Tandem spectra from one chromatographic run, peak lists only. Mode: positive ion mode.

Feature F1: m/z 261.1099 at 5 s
strong (>30%): 261.1097
medium (5-30%): 163.9413 195.9734 197.0108 213.9682 237.0303

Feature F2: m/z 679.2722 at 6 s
strong (>30%): 365.1364
medium (5-30%): 337.1080 338.1097 366.1396
weak (<5%): 338.1576 382.1088 425.1109 553.7274

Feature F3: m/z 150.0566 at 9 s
strong (>30%): 105.0299 150.0605
medium (5-30%): 105.0069 127.9910

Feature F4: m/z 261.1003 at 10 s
strong (>30%): 182.9765 188.9961 208.9612 223.0698 232.0889 256.9398

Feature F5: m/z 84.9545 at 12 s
strong (>30%): 84.9549

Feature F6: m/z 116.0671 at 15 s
strong (>30%): 116.0666
weak (<5%): 98.0575 114.0242

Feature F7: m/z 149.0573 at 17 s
strong (>30%): 149.0568
medium (5-30%): 84.0401 102.0497 105.0275 130.0476 131.0520
weak (<5%): 85.0439 88.0332 93.0664 130.1000

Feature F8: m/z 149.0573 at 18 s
strong (>30%): 149.0567
medium (5-30%): 84.0397 102.0527 105.0307 130.0447
weak (<5%): 86.0343 89.0852 92.0034 106.0406 112.0823 119.0030 133.0243

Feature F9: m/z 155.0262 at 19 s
strong (>30%): 128.0199
medium (5-30%): 92.0056 101.0125 110.9703 119.0132 141.0238 146.9931
weak (<5%): 139.0014

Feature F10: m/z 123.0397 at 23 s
strong (>30%): 123.0404
medium (5-30%): 94.0405 95.0437 113.0056 113.0450

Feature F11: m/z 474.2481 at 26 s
strong (>30%): 132.0974 163.0711
medium (5-30%): 127.0359 133.1003 136.0742 155.0765 164.0746 196.0607 216.0558 218.0318 228.9817 240.1055 255.1117 259.0028 261.1109 270.9802 284.1010 310.9819 337.1075 342.0752 343.1483 362.9902 444.1653
weak (<5%): 86.0912 204.0810 207.0350 226.1380 233.0828 265.0887 281.0438 301.0257 305.0874 338.0431 338.0982 343.1728

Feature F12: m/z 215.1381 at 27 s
strong (>30%): 215.1379
medium (5-30%): 83.0546 85.0322 86.0537 95.0441 105.0298 114.9672 125.0222 132.0990 135.0769 142.0469 144.0882 144.9529 150.0538 151.0759 159.0708 163.0231 169.0272 170.0381 171.0439 171.0743 172.9754 173.0539 179.0468 180.0371 185.0686 185.9867 193.0060 197.1010 198.0966 205.1087
weak (<5%): 199.1042

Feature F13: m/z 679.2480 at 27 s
strong (>30%): 337.1047 365.1361 366.1402
medium (5-30%): 229.0788 238.1487 338.1257 339.1207 343.2035 349.2808 365.0633 367.1392 384.8902 387.0318 408.9533 414.1112 485.0922 520.5275 572.2318
weak (<5%): 196.9934 367.1110 406.9714 430.1042 431.0421 439.0494 455.1383 474.1183 489.9643 502.1573 521.0604 624.1281

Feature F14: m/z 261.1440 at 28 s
strong (>30%): 84.0762 86.0903 87.0926 112.0419 113.0123 116.0672 126.0858 130.9989 133.0706 136.9233 139.1187 153.0870 153.1210 158.0403 169.0275 174.0996 200.1208 202.1007 204.1253 214.9447 218.1077 220.0436 226.0671 228.1166 231.0475 231.9866 244.0111 253.0895 259.1024

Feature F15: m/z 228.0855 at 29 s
strong (>30%): 149.0573 184.0578 228.0850
medium (5-30%): 110.0920 116.0291 142.0831 149.0304 150.9630 163.0479 166.0537 167.0672 168.0584 175.9433 177.0517 178.9624 181.9474 182.1165 184.0350 185.9780 190.9616 191.1437 195.0758 197.0579 198.0444 203.0307 205.0370 209.0791 209.1877 211.0633 211.0926

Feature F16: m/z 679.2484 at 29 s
strong (>30%): 337.1024 365.1359
medium (5-30%): 338.1092 366.1330 367.1682
weak (<5%): 176.1031 243.1059 318.9923 367.0326 543.9963

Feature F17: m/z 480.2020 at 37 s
strong (>30%): 120.0769 166.0842
medium (5-30%): 167.0887 337.1014

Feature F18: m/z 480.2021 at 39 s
strong (>30%): 120.0780 166.0838
medium (5-30%): 149.0554 167.0859
weak (<5%): 121.0809

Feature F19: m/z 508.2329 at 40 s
strong (>30%): 166.0848 337.1073
medium (5-30%): 120.0757 149.0558 163.0786 164.9184 167.0838 178.0946 199.0881 231.0687 263.0450 269.0349 276.9904 337.0663 338.1030 349.2475 351.1206 370.7429 389.0223 411.1004 457.1210 474.1010
weak (<5%): 163.0431 220.0395 350.0746 365.1427 387.1227 441.0846 488.2451

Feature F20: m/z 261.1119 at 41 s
strong (>30%): 261.1097
medium (5-30%): 83.0479 84.0392 139.0499 149.0136 150.0922 176.0996 187.0490 187.9251 210.0537 213.9884 214.9272 215.1492 216.1162 217.0161 230.1226 245.1226 247.0805

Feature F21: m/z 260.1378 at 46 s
strong (>30%): 142.0461 155.1054 156.0753 156.1003 161.0518 161.0743 162.0347 165.0542 197.1248 216.1292 216.9364 233.0768 241.0132 242.0608 260.1392
medium (5-30%): 141.0604

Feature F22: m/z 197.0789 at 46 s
strong (>30%): 197.0753
medium (5-30%): 101.0550 105.0249 138.0417 143.9695 150.0804 154.9671 156.9184 156.9570 170.0615 174.9693 175.9721 178.9959 187.0777 190.9543

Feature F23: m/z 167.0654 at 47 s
strong (>30%): 167.0666
medium (5-30%): 81.0336 84.9537 109.0286 120.0764 121.0786 123.0377 125.9762 128.1510 133.9736 145.0206 152.0419 164.0041
weak (<5%): 111.0790 143.9923

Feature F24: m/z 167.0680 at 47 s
strong (>30%): 167.0684
medium (5-30%): 84.9543 93.0670 105.0276 120.0828 135.0408 135.1015 137.0001 137.0142 154.0409 155.0424 165.0768

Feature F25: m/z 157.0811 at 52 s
strong (>30%): 157.0813
medium (5-30%): 98.9806 113.0558 115.0722 119.0306 124.9979
weak (<5%): 97.0592 105.0312 115.9564 139.0626 144.9634 151.0224 155.0363

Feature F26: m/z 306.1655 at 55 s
strong (>30%): 86.0906 147.0739 175.0684 219.1321
medium (5-30%): 102.0501 129.0657 132.0990 139.9768 147.1089 148.0742 176.0699 183.1122 184.1175 201.1204 202.1232 209.0316 218.8669 220.1285 238.0702 247.1518 270.1499 271.1420 288.1534 306.1686
weak (<5%): 121.0241 155.1158 157.0545 176.9851 204.0854 225.1316 229.1151 235.0133 243.1174 283.8922 289.1521 291.1832

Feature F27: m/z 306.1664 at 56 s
strong (>30%): 132.0985 147.0733 175.0690 219.1332
medium (5-30%): 86.0911 129.0631 148.0779 173.1231 176.0713 201.1204 220.1352 270.1429 288.1554 306.1645
weak (<5%): 102.0502 157.0556

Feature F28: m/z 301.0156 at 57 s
strong (>30%): 221.0568 223.0566
medium (5-30%): 156.1047 160.0872 163.0732 185.0777 186.0874 204.0517 222.0574 248.0567 271.0614
weak (<5%): 181.0822 187.0847 219.0485

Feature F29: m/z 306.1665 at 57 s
strong (>30%): 132.0992 147.0736 175.0692 219.1330 306.1663
medium (5-30%): 86.0913 102.0503 129.0632 176.0725 220.1371 270.1436 288.1557
weak (<5%): 173.1242 201.1205

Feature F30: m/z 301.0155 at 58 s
strong (>30%): 221.0573
medium (5-30%): 185.0775 186.0886 187.0905 204.0335 222.0656 223.0547 223.0835 301.0139
weak (<5%): 85.0915 118.9948 203.0588 221.0187 243.1255

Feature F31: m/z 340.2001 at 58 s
strong (>30%): 163.0736 338.1070
medium (5-30%): 209.0616 233.0765 246.0369 340.1979
weak (<5%): 332.1932

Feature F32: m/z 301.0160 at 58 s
strong (>30%): 221.0579
medium (5-30%): 170.0712 185.0815 186.0888 222.0605 223.0531 301.0178
weak (<5%): 204.0324 285.1035

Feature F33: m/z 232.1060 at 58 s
strong (>30%): 188.1163 232.1070
medium (5-30%): 81.0389 129.1004 130.0439 134.0576 153.0154 163.0560 169.0804 179.0628 180.0368 180.9691 187.0898 196.9796 197.0146 197.0770 203.0256 214.0728 215.0157 220.0833 223.0472

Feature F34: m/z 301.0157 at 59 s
strong (>30%): 221.0579
medium (5-30%): 157.0812 185.0833 186.0891 204.0303 222.0601 223.0544 301.0167
weak (<5%): 186.0671 227.0316

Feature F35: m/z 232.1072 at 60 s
strong (>30%): 187.0234 188.1184 232.1068
medium (5-30%): 97.0627 105.0284 135.9449 138.0666 144.0184 146.0483 158.1159 159.9621 189.0437 190.0441 191.9639 208.9739 212.9154 215.0716 221.0532

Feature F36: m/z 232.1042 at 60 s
strong (>30%): 188.1167
medium (5-30%): 94.0702 95.0467 100.0361 105.0286 138.0864 145.0660 186.0437 186.9687 189.1136 190.0715 216.0516 217.0987 222.1033

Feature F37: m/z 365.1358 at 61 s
strong (>30%): 365.1388
medium (5-30%): 233.0809
weak (<5%): 149.0581 203.1980 209.0720 217.0325 219.1351 233.0453 237.0595 239.0689 243.0945 247.0477 251.0882 287.9566 289.0188 290.1129 293.0823 317.0306 321.0229 321.0941 321.2112 345.0460 348.1456 359.9732 363.1446

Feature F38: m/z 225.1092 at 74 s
strong (>30%): 225.1074
medium (5-30%): 90.9424 111.9649 136.9294 137.0911 149.0569 154.0491 167.0735 176.0641 177.9714 181.9477 182.9429 193.0421 200.9720 201.9766 202.9670 203.0192 206.0816 207.9456 209.0558

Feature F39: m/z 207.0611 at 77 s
strong (>30%): 207.0611
medium (5-30%): 106.0264 160.0390 161.9597 184.9651 187.0260
weak (<5%): 147.0566 178.9945 189.0663

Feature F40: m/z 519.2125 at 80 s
strong (>30%): 188.0688 205.0954 337.1035
medium (5-30%): 133.0790 146.0573 157.0109 189.0710 196.0399 200.9476 207.1036 216.0253 225.1060 226.1462 245.1221 304.0041 348.6875 360.1443 361.0943 370.0546 390.1300 400.9702 403.2038 435.5077 443.0132 451.0414 484.1361 517.2767
weak (<5%): 145.0760 149.0559 169.0152 206.0820 206.1013 234.0715 291.0855 364.9397 422.8045

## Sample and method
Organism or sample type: Homo sapiens
Acquired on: maXis
Sample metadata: material: skin; clinical group: healthy
Title: DrugMetabolism
MassIVE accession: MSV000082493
